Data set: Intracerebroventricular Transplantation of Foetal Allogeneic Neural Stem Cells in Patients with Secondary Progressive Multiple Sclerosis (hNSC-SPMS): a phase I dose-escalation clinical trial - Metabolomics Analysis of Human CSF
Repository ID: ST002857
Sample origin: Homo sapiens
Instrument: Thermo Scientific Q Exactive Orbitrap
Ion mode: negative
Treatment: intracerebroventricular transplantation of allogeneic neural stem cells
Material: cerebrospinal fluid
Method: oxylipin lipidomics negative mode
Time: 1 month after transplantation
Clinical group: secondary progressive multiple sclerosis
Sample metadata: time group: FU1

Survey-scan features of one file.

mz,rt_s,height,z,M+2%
515.0519,316,4.2e4,-,-
577.0863,316,2.5e4,-,-
436.2835,316,2.3e4,-,-
519.1030,316,1.0e5,1,-
685.4171,316,3.3e4,-,-
164.8197,317,2.1e5,-,-
422.1905,317,1.9e5,-,-
265.1474,317,1.6e5,-,-
378.2762,317,1.5e5,-,-
159.9746,317,1.4e5,-,-
127.0500,317,1.3e5,-,-
221.0483,317,2.1e5,-,-
598.1302,317,1.6e5,-,-
659.0270,317,1.3e5,-,-
639.1822,317,1.2e5,-,-
136.0467,317,3.0e5,-,-
312.5064,317,2.6e5,-,-
150.9877,317,2.6e5,-,-
167.0191,317,2.0e5,-,-
224.6716,317,1.6e5,-,-
340.2035,317,1.5e5,-,-
240.6634,317,1.5e5,-,-
323.2208,317,1.2e5,-,-
117.9272,317,1.2e5,-,-
145.0494,317,1.1e5,-,-
199.1330,317,9.8e4,-,-
206.9961,318,3.4e5,-,-
301.0411,318,2.4e5,-,-
164.8175,318,1.8e5,-,-
158.9776,318,1.4e5,-,-
133.0678,318,1.2e5,-,-
165.2612,318,2.5e5,-,-
242.0385,318,1.8e5,-,-
317.0794,318,3.3e5,-,-
391.0192,318,2.7e5,-,-
223.6767,318,2.2e5,-,-
507.0305,318,1.2e5,-,-
436.0823,318,1.1e5,-,-
553.1098,319,2.4e5,-,-
449.3121,319,2.1e5,-,-
157.0108,319,2.0e5,-,-
531.0463,319,1.9e5,-,-
555.1069,319,1.7e5,-,-
103.0387,319,1.7e5,-,-
575.0709,319,2.0e5,-,-
433.0666,319,1.9e5,-,-
599.1133,319,1.4e5,-,-
121.0282,319,9.9e4,-,-
381.0535,319,8.1e4,-,-
495.0486,319,2.2e5,-,-
377.0035,319,1.4e5,-,-
577.0679,319,1.3e5,-,-
731.0671,319,1.2e5,-,-
171.0265,319,8.1e4,-,-
597.0801,319,7.7e4,-,-
187.0969,319,7.1e4,-,-
655.1593,320,1.1e5,1,-
312.1722,320,8.8e4,-,-
717.4448,320,4.9e4,-,-
123.0551,320,4.8e4,-,-
606.3775,320,4.3e4,-,-
433.0112,320,1.8e5,1,-
595.1009,320,1.6e5,-,-
326.1875,320,1.4e5,-,-
649.0885,320,1.1e5,-,-
451.0230,320,9.6e4,1,-
651.0864,320,9.6e4,-,-
130.0399,320,8.4e4,-,-
299.2587,320,7.4e4,-,-
510.1201,320,6.6e4,-,-
517.0304,320,6.1e4,-,-
597.1017,320,5.2e4,-,-
102.9554,320,4.8e4,-,-
494.0701,320,4.6e4,-,-
594.1237,320,4.5e4,-,-
729.1788,320,4.1e4,-,-
297.2440,320,1.3e5,-,-
120.0554,320,6.0e4,-,-
358.0138,320,4.8e4,-,-
253.2171,320,4.6e4,-,-
112.0390,320,3.0e4,-,-
119.0337,320,2.2e4,-,-
174.0011,321,2.9e4,-,-
157.0973,321,2.5e4,-,-
301.0231,321,2.7e5,1,-
137.0264,321,1.6e5,-,-
178.0978,321,3.8e4,-,-
357.1045,321,2.8e4,-,-
179.0704,321,2.7e4,-,-
721.1284,321,2.5e4,-,-
182.0815,321,2.3e4,-,-
158.9857,321,2.2e4,-,-
300.0254,321,3.4e5,-,-
607.4696,321,7.8e4,1,-
146.9820,321,6.0e4,-,-
222.9373,321,2.4e4,-,-
557.0595,322,6.7e4,1,64
155.0816,322,3.6e4,-,-
659.0818,322,2.9e4,-,-
570.0877,322,2.6e4,-,-
306.9191,322,2.1e4,-,-
140.0706,322,7.1e4,-,-
600.1143,322,4.7e4,-,-
643.1414,323,7.6e4,1,29
489.2777,323,5.2e4,1,-
616.1048,323,4.8e4,1,-
601.1115,323,3.7e4,-,-
568.3623,323,3.2e4,-,-
259.1189,323,3.1e4,-,-
637.1415,323,2.7e4,-,-
589.0867,323,2.9e5,1,64
391.0195,323,2.4e5,1,18
531.0465,323,1.7e5,1,34
553.1095,323,1.5e5,-,-
759.0435,323,9.7e4,1,55
535.0981,323,9.0e4,1,36
437.0249,323,7.7e4,1,-
467.0529,323,7.7e4,-,-
318.9800,323,7.0e4,-,-
361.0270,323,5.2e4,-,-
377.0037,323,5.0e4,-,-
525.0788,323,4.8e4,-,-
661.0259,323,4.1e4,1,-
491.0901,323,3.8e4,1,-
479.0721,323,2.3e4,-,-
125.0708,323,2.2e4,-,-
148.9791,323,2.1e4,-,-
418.9584,324,1.9e5,1,27
689.0929,324,1.4e5,1,38
713.0531,324,1.3e5,1,42
433.0664,324,9.8e4,1,19
554.1097,324,9.4e4,1,-
662.0558,324,6.8e4,-,-
735.0354,324,5.9e4,1,37
453.1628,324,5.1e4,1,-
527.0205,324,5.1e4,1,34
703.0248,324,4.9e4,1,45
663.0563,324,4.8e4,-,-
576.9976,324,4.7e4,-,-
689.0304,324,3.3e4,1,-
657.0206,324,3.1e4,1,-
179.0817,324,2.2e4,-,-
687.0763,324,2.1e4,-,-
664.0546,324,3.4e4,-,-
643.0860,325,2.3e4,-,-
165.2616,325,2.2e4,-,-
439.2833,326,9.4e4,1,25
649.0891,326,2.1e5,1,77
433.0112,326,2.0e5,1,21
271.2280,326,1.5e5,1,-
591.0497,326,5.4e4,1,40
569.0673,326,4.0e4,1,32
773.0951,326,3.4e4,1,67
676.1084,326,3.2e4,-,-
471.3805,326,2.2e4,-,-
451.0228,326,1.4e5,1,23
493.0698,327,1.2e5,1,25
505.0511,327,6.0e4,1,31
573.0902,327,5.2e4,1,69
537.1143,327,3.8e4,1,-
595.1019,327,2.8e5,1,33
659.4015,327,5.9e4,1,-
369.3010,327,3.2e4,-,-
113.0707,327,1.3e5,-,-
126.0548,327,5.1e4,-,-
457.3174,327,4.4e4,-,-
216.1237,327,2.6e4,-,-
383.1026,327,2.5e4,-,-
144.0655,327,2.4e4,-,-
613.0760,328,1.5e5,-,-
227.2013,328,1.3e5,-,-
295.1893,328,6.0e4,-,-
201.0376,328,3.4e4,-,-
654.4595,328,3.3e4,1,-
125.0344,328,2.9e4,-,-
560.0570,328,2.4e4,-,-
249.9783,328,2.2e4,-,-
739.0879,329,1.9e5,1,47
717.1056,329,1.4e5,1,47
734.0962,329,1.1e5,1,45
307.0473,329,4.7e4,-,-
755.1332,329,4.6e4,1,45
785.0931,329,3.1e4,1,-
490.9962,329,2.4e5,1,28
649.0355,329,1.1e5,1,36
761.1328,329,6.4e4,1,59
641.1075,329,6.0e4,1,-
233.0280,329,5.0e4,-,-
541.1425,329,2.2e4,-,-
119.9457,329,2.1e4,-,-
721.1291,329,2.5e5,1,79
159.0085,329,4.4e4,-,-
685.4176,329,4.2e4,1,-
775.1846,329,2.2e4,-,-
568.3623,330,1.7e5,1,-
597.0807,330,6.0e4,1,26
137.0709,330,3.3e4,-,-
749.1486,330,2.4e4,-,-
433.3324,330,2.8e4,-,-
691.4281,331,6.1e4,1,-
